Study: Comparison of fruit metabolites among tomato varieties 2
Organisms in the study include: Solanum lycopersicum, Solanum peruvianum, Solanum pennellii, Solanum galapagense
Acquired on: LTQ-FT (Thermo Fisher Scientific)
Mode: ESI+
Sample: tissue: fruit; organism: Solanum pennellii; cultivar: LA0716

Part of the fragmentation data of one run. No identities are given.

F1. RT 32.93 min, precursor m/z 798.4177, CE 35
333.2965=18,421.8951=7,547.5606=15,552.4310=9,582.7060=27,590.4440=32,636.2608=79,657.6971=28,727.1118=22,736.4973=22,738.5922=100,748.3649=20,752.3443=12,779.8651=6,780.5291=61,781.4450=17

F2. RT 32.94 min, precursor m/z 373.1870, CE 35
109.0494=5,127.1296=23,130.8792=2,162.1071=1,197.0504=26,215.1517=3,267.0048=6,282.3344=3,285.1452=100,292.9194=1,299.2993=2,306.0951=2,328.6922=1,329.3970=2,354.1328=2,355.4140=5

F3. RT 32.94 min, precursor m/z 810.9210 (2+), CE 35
308.2243=3,456.2588=2,666.0330=15,680.0696=48,680.9398=5,722.6296=17,727.7293=4,736.5777=100,737.3644=10,780.3333=2,788.1046=20,792.8168=5,793.6950=8,801.7123=4,994.4299=4,1065.4197=8,1066.3718=3,1164.5236=19,1165.5250=9,1166.6232=2,1221.5170=8,1222.5635=3

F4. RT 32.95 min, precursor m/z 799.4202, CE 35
293.2167=17,335.2909=22,349.1136=15,359.3905=37,409.1094=41,425.0203=23,481.4794=27,519.2277=13,529.5132=16,572.0860=58,581.2137=30,582.6114=35,619.4116=13,651.3152=25,682.2056=12,683.3638=44,687.4832=46,693.4960=9,699.5113=14,741.3596=100,781.5175=57,783.3476=20

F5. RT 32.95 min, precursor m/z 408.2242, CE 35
123.8290=3,160.0554=2,229.9135=2,258.0563=2,282.2580=3,285.1751=68,315.1631=5,324.0845=2,331.9862=7,335.3455=6,340.7413=3,349.8713=3,366.2242=7,366.8974=4,372.7953=100,373.3996=10,375.9302=6,390.2774=56,390.8965=8,394.3403=2,399.3515=16

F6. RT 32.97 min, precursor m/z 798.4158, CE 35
271.2690=4,331.1360=29,336.3503=18,396.3400=16,404.0224=29,487.4214=7,502.5028=16,540.1868=12,618.3110=71,635.9194=8,636.5838=87,686.7644=14,709.3821=19,738.5187=41,752.6929=6,780.4887=100

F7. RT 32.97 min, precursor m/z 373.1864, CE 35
109.1336=8,127.1603=14,164.2087=5,197.0299=35,219.1164=1,266.8478=3,281.2618=2,285.0902=100,293.7289=2,306.2853=2,324.1119=1,327.2486=3,329.3694=5,337.0413=2,341.7003=2,354.7250=2,355.3812=6,356.3312=1

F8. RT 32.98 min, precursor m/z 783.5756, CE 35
323.2015=8,345.2967=12,502.1558=75,503.2953=50,520.2303=100,521.1110=25,526.1613=11,543.3707=9,558.7210=25,576.5190=8,600.5198=9,619.5520=13,631.6279=12,642.3384=9,645.3349=14,684.3760=10,702.5629=8,708.6797=14,725.0504=8,738.3716=8,747.5578=9,774.7996=25

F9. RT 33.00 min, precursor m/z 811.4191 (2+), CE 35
666.0256=6,666.6540=10,680.2510=47,680.9826=14,722.8041=10,723.4499=5,728.0714=7,736.7618=100,737.4626=34,788.5539=24,793.3411=3,794.0251=6,994.4771=3,995.4214=4,1065.4875=4,1066.4669=8,1164.4644=8,1165.5195=19,1166.5022=6,1221.5625=3,1222.5514=9,1223.5713=3

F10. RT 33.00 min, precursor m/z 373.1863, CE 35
109.1033=9,127.0772=29,131.1610=11,136.1578=2,163.9998=9,171.1683=1,189.1877=2,196.0951=3,197.0732=37,245.0698=1,262.2038=3,266.8920=4,285.2075=100,299.2866=3,303.1451=4,304.2736=1,313.1381=2,315.3796=2,318.1708=1,327.2346=1,348.3370=4,357.3969=1

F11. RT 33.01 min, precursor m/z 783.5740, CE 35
249.3107=9,280.2203=8,442.2774=8,444.2852=6,500.5122=28,502.4372=41,503.2998=17,520.5887=75,521.3322=44,561.9852=5,571.6415=7,585.3608=5,587.9586=42,603.1084=12,611.1776=12,621.4709=36,644.2447=20,653.1706=12,685.5474=18,722.8594=13,753.3541=52,765.0758=100

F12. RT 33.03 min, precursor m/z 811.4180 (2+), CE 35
666.2670=15,666.9210=5,680.2678=46,680.9453=15,722.8353=15,723.4431=4,727.9874=6,736.8237=100,737.5307=27,788.5694=23,789.4880=4,793.6971=12,995.2484=3,1065.4650=6,1066.3929=6,1067.3745=3,1164.4241=8,1165.4478=18,1166.4917=7,1221.4805=4,1222.5222=8,1223.6179=4

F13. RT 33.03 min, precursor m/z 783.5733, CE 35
439.0882=25,473.2035=45,503.3035=100,520.0804=20,521.3061=81,563.2437=31,564.4021=31,599.4288=92,600.6705=20,621.3493=32,631.3991=23,639.3984=25,642.2557=26,645.4335=28,667.0182=16,693.0015=56,698.4493=17,708.4310=15,724.7205=18,737.0858=44,747.2425=34,765.2223=25

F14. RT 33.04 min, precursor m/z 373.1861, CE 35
109.0857=6,127.1168=26,136.1099=2,164.1517=10,178.8362=3,189.2099=3,197.1252=49,215.9903=3,266.9031=14,285.2010=100,287.3225=4,293.2621=3,299.1754=4,306.0597=3,323.8630=3,327.0616=5,341.0929=2,345.3250=2,346.4283=2,351.4080=4,355.2831=12,356.1802=5

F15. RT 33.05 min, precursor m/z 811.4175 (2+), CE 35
308.1331=3,666.2271=15,666.9236=6,680.2117=54,680.9752=22,722.7853=13,723.5723=7,728.1747=8,736.7752=100,737.4637=36,780.5422=3,788.3699=18,789.1892=10,793.6989=11,802.3713=3,995.5275=4,1065.4722=6,1066.4893=9,1164.6384=13,1165.5547=19,1166.5510=6,1222.5166=9

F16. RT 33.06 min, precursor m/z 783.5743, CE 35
294.0708=20,365.1025=14,380.4536=5,410.4362=23,422.9339=33,467.0886=16,502.3165=67,503.2859=87,520.2947=59,521.4722=100,543.1756=6,553.4985=59,561.1216=9,642.8276=70,679.7187=14,723.1054=12

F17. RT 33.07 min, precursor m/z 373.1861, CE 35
127.1678=24,131.1364=3,164.1098=5,179.0513=3,196.9016=48,211.0804=1,215.2240=5,237.1494=1,258.1797=2,266.9186=18,285.0583=100,287.1602=3,302.9231=1,313.3734=3,321.2071=1,327.2820=3,329.7824=3,338.0830=3,343.2646=3,345.1967=6,346.2926=5,355.2770=8

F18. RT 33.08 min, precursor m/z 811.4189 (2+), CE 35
666.1984=8,666.9210=3,680.2697=35,680.9442=11,722.8273=7,723.5247=4,728.1464=4,736.9321=100,738.0637=4,788.2840=14,789.0224=5,793.6625=7,794.5161=2,994.4792=2,995.4017=3,1066.6248=5,1164.5459=7,1165.5620=15,1166.5560=4,1221.4893=3,1222.4520=6,1223.4622=3

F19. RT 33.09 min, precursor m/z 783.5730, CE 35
287.1648=11,339.1600=7,443.1913=4,502.2811=51,503.3129=32,520.4152=24,521.2831=100,526.6133=14,553.0484=20,558.9335=28,576.4775=4,589.3949=11,600.3015=7,635.3542=4,667.2038=5,722.6931=9,723.3295=6,738.6416=4,743.8939=4,751.1614=7,764.8788=15,765.5293=24

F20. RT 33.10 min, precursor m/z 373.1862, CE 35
109.0753=10,131.1349=3,196.9754=37,215.1257=4,237.2985=2,252.9843=1,266.9076=9,271.3329=2,279.3069=3,285.1487=100,306.2262=2,313.3112=2,314.3691=1,321.1660=2,321.8123=2,327.1782=5,328.3004=4,329.2830=2,345.0410=8,355.1314=17,355.8831=2,358.9816=2

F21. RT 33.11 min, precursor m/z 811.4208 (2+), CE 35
666.2867=16,666.9881=2,679.9017=13,680.5080=43,681.4676=3,723.0720=15,728.1473=5,736.4008=15,737.0501=100,788.5258=25,793.6281=8,794.3265=4,802.0382=4,995.4150=3,1065.4803=4,1066.5568=6,1164.5942=8,1165.5538=21,1166.5366=4,1221.7286=3,1222.6006=7,1223.5608=3

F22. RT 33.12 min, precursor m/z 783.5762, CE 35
423.2143=21,429.1857=29,502.4724=53,503.3169=100,504.2955=14,520.1028=53,521.3701=43,541.3454=16,551.0132=21,558.4744=16,564.3380=26,569.9360=18,600.5506=26,620.5061=11,702.0724=41,706.0982=11,708.5640=11,723.4171=14,732.4066=12,739.1594=21,751.0014=34,765.4835=24

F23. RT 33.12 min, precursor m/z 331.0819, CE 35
316.0343=100,317.0688=7

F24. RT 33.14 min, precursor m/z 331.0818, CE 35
316.0283=100,317.0636=6

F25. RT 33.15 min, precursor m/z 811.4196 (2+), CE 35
666.3859=15,679.9628=12,680.5672=45,722.9732=13,728.1480=5,736.3196=11,736.9948=100,737.9053=5,788.2938=14,788.9315=4,793.6235=7,794.4611=3,801.9136=3,995.4916=3,1065.4688=4,1066.4319=6,1164.6533=7,1165.5320=12,1166.5012=4,1221.5889=3,1222.4921=8,1223.5393=2

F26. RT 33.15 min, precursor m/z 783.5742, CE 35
339.3925=17,406.4521=5,407.6802=9,429.4429=10,433.6946=6,502.3796=77,503.4927=100,520.2491=92,521.2297=12,533.5518=5,539.0220=20,599.4517=25,603.4506=16,621.3946=9,629.0801=5,631.3335=8,647.5969=4,651.5612=11,697.2833=20,708.2673=6,751.5901=48,765.3442=49

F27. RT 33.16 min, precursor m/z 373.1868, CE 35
109.0196=4,110.9675=1,127.1290=28,131.1462=2,164.1785=4,197.0636=41,215.0933=6,266.8060=15,283.2311=3,285.0893=100,289.0225=2,299.2248=3,327.0933=2,335.3828=4,337.1511=6,339.3780=2,341.2807=2,345.1052=13,355.1540=51,356.3300=6,358.1900=5,359.1786=2

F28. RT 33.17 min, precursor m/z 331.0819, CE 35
316.1124=100,317.1207=8

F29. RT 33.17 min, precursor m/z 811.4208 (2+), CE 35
665.7719=5,666.5247=16,680.3356=63,681.4034=4,722.8238=14,723.4700=3,728.0610=5,736.8188=100,737.5353=27,788.5042=26,793.2332=5,794.0081=7,802.1012=3,994.3533=3,995.4297=3,1065.4259=3,1066.4421=6,1164.5259=9,1165.4718=16,1166.4672=5,1221.6292=4,1222.5933=8

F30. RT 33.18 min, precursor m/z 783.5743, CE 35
393.2396=10,444.3425=3,483.3579=15,500.6555=11,502.3636=100,503.3975=60,520.3475=43,521.5350=9,564.4982=18,600.3810=6,608.6140=9,621.8087=11,642.8791=8,654.1042=7,667.5194=4,681.2350=5,685.1501=8,708.2808=7,737.2044=5,739.2509=7,749.4286=22,765.4929=4

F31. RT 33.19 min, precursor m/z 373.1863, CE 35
109.1466=12,127.1327=30,131.0416=4,164.1552=2,179.0049=3,196.9843=43,211.0914=2,215.1951=5,233.1921=2,253.0951=3,266.8345=15,271.1184=10,285.1123=100,299.1700=4,306.0240=2,327.0551=2,330.0569=1,345.2396=2,355.1679=36,356.2659=3,358.0710=2,364.3683=3

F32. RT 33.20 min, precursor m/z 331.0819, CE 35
316.0999=100,317.0645=6

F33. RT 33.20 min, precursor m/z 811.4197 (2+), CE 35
666.2540=10,667.0184=5,680.2057=46,681.0056=19,722.8128=15,723.4794=7,728.0048=7,736.7817=100,737.4813=29,788.4843=17,789.4065=3,793.3120=4,794.0963=7,1065.4954=3,1066.4915=9,1067.4746=3,1164.5415=8,1165.4851=18,1166.4805=4,1221.4081=3,1222.5093=7,1223.5442=3

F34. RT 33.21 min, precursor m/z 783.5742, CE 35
285.0006=5,446.9630=4,448.1484=9,461.3669=22,469.5330=4,492.3814=9,502.3860=96,503.4302=100,520.2449=20,521.2701=20,553.8687=34,559.2989=24,582.3137=21,600.1935=6,621.2870=7,633.0417=5,660.8550=14,723.3969=18,751.2779=15,765.3795=50,766.8915=26,773.6888=48

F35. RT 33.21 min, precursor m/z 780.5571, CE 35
268.1657=37,456.7128=55,469.2422=48,470.0521=86,487.5528=40,500.3477=56,518.1727=97,520.5009=53,521.4091=30,552.5536=100,553.5554=29,580.8243=38,583.5219=48,584.8719=44,596.8034=37,605.8688=70,618.4131=60,697.6288=60,711.1423=100,719.3432=40,721.3994=37,761.4210=28

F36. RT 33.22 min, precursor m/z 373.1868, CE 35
109.1492=7,127.1091=32,131.1364=8,164.1801=3,182.9907=2,196.9658=57,210.9804=2,215.1678=3,266.9313=16,271.1543=6,283.2325=1,285.0602=100,299.2786=5,324.9381=1,327.2155=2,345.0750=3,355.1895=19,356.1910=1

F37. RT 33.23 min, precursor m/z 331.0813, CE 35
316.0959=100,317.1112=5

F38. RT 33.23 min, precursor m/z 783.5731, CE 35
278.0791=11,393.0453=10,436.9573=14,447.4463=19,500.2721=18,502.2214=66,503.4075=100,520.5967=34,521.3659=26,558.6257=26,574.0724=14,585.3655=13,599.8256=10,610.2417=17,631.3205=12,692.7917=56,694.1629=11,723.1395=23,733.4440=9,737.2887=11,765.3444=60,766.6389=9

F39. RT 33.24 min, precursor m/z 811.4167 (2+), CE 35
308.3078=3,665.8555=4,666.4753=12,680.3550=57,723.0793=12,727.8087=3,728.5426=3,736.7856=100,737.5623=20,788.5651=17,793.6730=10,794.5265=4,802.1780=5,995.4077=3,1065.4625=4,1066.4629=8,1164.5566=8,1165.5369=18,1166.5352=5,1221.5199=2,1222.5190=9,1223.5793=5

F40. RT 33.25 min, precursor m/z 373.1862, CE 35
108.9228=7,127.0525=35,164.0555=11,167.1255=1,197.0881=56,215.1028=4,232.9254=1,238.9378=1,267.0946=16,271.0922=5,285.1041=100,299.3475=3,313.3773=1,327.2115=8,328.9690=2,330.2917=2,332.3081=1,344.9083=2,355.1265=84,356.2146=2

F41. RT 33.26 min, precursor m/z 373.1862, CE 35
109.1106=10,127.0804=25,131.1205=5,164.0619=5,177.1741=3,183.1853=1,187.9870=1,197.0007=43,215.1793=1,223.1965=1,266.7590=6,270.9121=1,285.1523=100,299.1243=3,301.0602=1,317.1767=2,326.8582=2,329.1923=3,345.3440=2,355.1580=52,356.1737=3,357.2348=1

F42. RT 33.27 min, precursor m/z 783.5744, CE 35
330.7762=13,385.3417=8,486.4749=10,502.3110=66,503.3340=73,520.4095=25,521.2692=15,545.4135=12,553.2548=14,557.3384=23,558.7175=100,572.1577=9,576.5090=14,621.3897=38,643.1207=9,679.3057=9,708.8074=22,709.5038=24,724.2791=18,738.4312=14,739.5871=11,752.0657=25

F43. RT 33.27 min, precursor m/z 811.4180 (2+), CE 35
308.2974=3,666.3962=19,679.7365=12,680.4723=52,681.3856=4,722.9592=19,727.9217=5,736.7832=100,737.4713=37,788.5456=26,793.5983=12,794.6257=3,995.4680=4,1065.6296=6,1066.5271=7,1067.4602=3,1164.5363=10,1165.5112=21,1166.4984=8,1221.6870=4,1222.5400=9,1223.5376=4

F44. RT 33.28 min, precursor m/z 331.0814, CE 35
316.0466=100,317.1442=7

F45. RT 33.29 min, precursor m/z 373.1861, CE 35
109.1232=6,127.0793=34,131.1381=8,197.0633=54,215.0651=3,266.9940=15,271.1036=1,285.1923=100,299.0751=1,355.1339=8

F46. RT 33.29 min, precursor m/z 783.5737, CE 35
367.6935=38,502.5830=42,520.2941=25,521.3422=100,547.6955=10,551.0414=11,574.5307=14,575.7037=44,576.5129=17,600.7241=16,613.3047=9,619.9955=11,621.2344=34,644.3930=19,653.1878=14,673.7151=10,694.4397=12,709.0490=11,711.4733=27,737.5598=15,765.5865=37,773.9428=25

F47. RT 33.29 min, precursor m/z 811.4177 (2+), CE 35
666.1941=12,666.8497=5,679.9106=15,680.5291=45,681.5534=3,723.0089=15,728.0798=6,736.8058=100,737.5392=24,788.3754=17,789.1661=4,793.7307=9,801.9468=4,995.4903=3,1065.4619=4,1066.4779=7,1164.5145=10,1165.5619=20,1166.6165=4,1221.4385=4,1222.5320=10,1223.5746=3

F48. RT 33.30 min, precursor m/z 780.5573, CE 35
441.4586=15,469.0717=25,500.1917=24,502.4874=100,518.4118=58,520.5251=61,551.5551=28,553.5513=80,583.4877=39,585.0637=34,597.4977=60,598.4636=28,614.4891=12,618.4290=14,663.2950=16,692.3729=27,697.5068=58,698.7433=29,733.9305=18,749.5978=18,762.2021=41,763.6885=16

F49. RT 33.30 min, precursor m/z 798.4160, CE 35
378.0336=21,394.1500=11,435.2706=6,437.3324=19,441.4298=52,489.0632=39,520.3905=60,554.7499=13,609.4467=10,628.1466=22,636.4575=36,655.2719=11,657.4503=26,710.4935=49,728.6378=61,738.3581=100,739.4015=18,767.2363=23,780.3566=77

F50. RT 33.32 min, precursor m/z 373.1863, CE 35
109.1282=7,127.0161=34,131.1158=7,197.0910=56,215.1259=4,266.9788=19,285.1323=100,355.2451=1

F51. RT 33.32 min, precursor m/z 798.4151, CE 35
308.1306=16,375.4017=60,396.0724=31,421.4452=9,455.9984=75,487.4655=15,517.7219=41,597.4739=39,635.7399=39,636.4828=10,637.2086=75,671.9960=41,698.5452=35,709.4793=17,714.5993=28,716.7881=49,723.3445=41,738.4274=100,752.2807=20,779.3552=13,780.6360=54

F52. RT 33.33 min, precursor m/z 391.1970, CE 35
133.1154=4,148.9965=100,166.8026=4,195.1570=7,232.0111=3,249.2430=10,257.1250=6,279.1530=39,299.0820=4,300.0627=24,305.2955=2,308.0339=12,309.1585=29,313.6927=18,314.3522=3,335.3132=12,342.3322=23,351.7035=6,358.6529=6,363.2384=4,371.9482=3,373.2725=32

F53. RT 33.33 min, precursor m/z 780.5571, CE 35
444.4218=15,469.9794=49,500.3448=92,502.4036=100,518.4734=31,520.3263=77,597.9031=11,599.1866=15,618.0714=10,671.1191=11,680.4223=11,687.2928=14,692.0288=20,697.3826=56,697.9886=11,703.9296=29,707.0779=55,711.3343=22,737.5740=11,762.3717=9,763.0754=23,764.3252=27

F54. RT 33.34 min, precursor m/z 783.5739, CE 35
233.2715=7,255.8943=5,306.8641=17,454.3181=11,502.3720=100,503.3010=52,520.3731=55,521.1520=6,521.7548=22,543.5951=8,585.3693=5,587.8091=27,598.5107=7,600.3869=28,604.2396=10,621.2693=46,671.5510=25,713.1861=43,722.9913=7,724.3832=6,751.5627=14,766.5175=32

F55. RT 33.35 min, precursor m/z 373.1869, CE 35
109.0308=7,127.0946=32,131.0309=7,197.0638=57,215.1995=3,266.9620=20,285.0789=100

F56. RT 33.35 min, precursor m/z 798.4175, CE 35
273.2340=37,295.1865=53,357.2200=43,390.9849=45,462.4997=35,473.4527=16,486.4660=39,493.1270=36,520.1138=17,600.3888=25,636.5016=47,657.3724=39,680.1478=69,711.8925=50,721.8787=30,723.6470=24,727.6971=20,738.3276=100,760.0186=25,763.4545=36,779.2385=21,780.7333=97

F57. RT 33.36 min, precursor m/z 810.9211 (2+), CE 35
308.2372=5,456.1083=4,538.2703=5,666.0756=24,666.9341=8,680.0356=94,680.8946=8,682.2805=4,722.3279=11,723.0732=16,727.8154=18,736.3176=100,737.0369=96,788.0877=27,793.4971=14,801.5701=6,994.5508=6,1065.4713=15,1066.4521=9,1164.4546=34,1165.5685=21,1221.4592=13

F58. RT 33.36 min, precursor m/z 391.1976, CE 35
149.1078=41,154.9382=23,237.1481=18,239.2793=9,260.8945=9,279.1514=14,285.1528=14,294.9645=18,299.2899=37,307.9565=14,309.0008=12,323.2318=15,326.2321=25,347.1562=13,348.9376=15,355.1603=11,359.7275=31,362.3265=89,373.1140=100,376.2614=8,381.8572=8,382.9596=46

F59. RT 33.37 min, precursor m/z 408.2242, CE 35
196.8892=2,285.1500=89,299.1303=6,303.1053=10,372.3395=29,373.0560=100,390.3137=2

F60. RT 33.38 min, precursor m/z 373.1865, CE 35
109.1041=5,127.0469=27,131.0338=7,196.9448=57,215.2090=2,266.8660=19,285.0569=100,355.1106=1
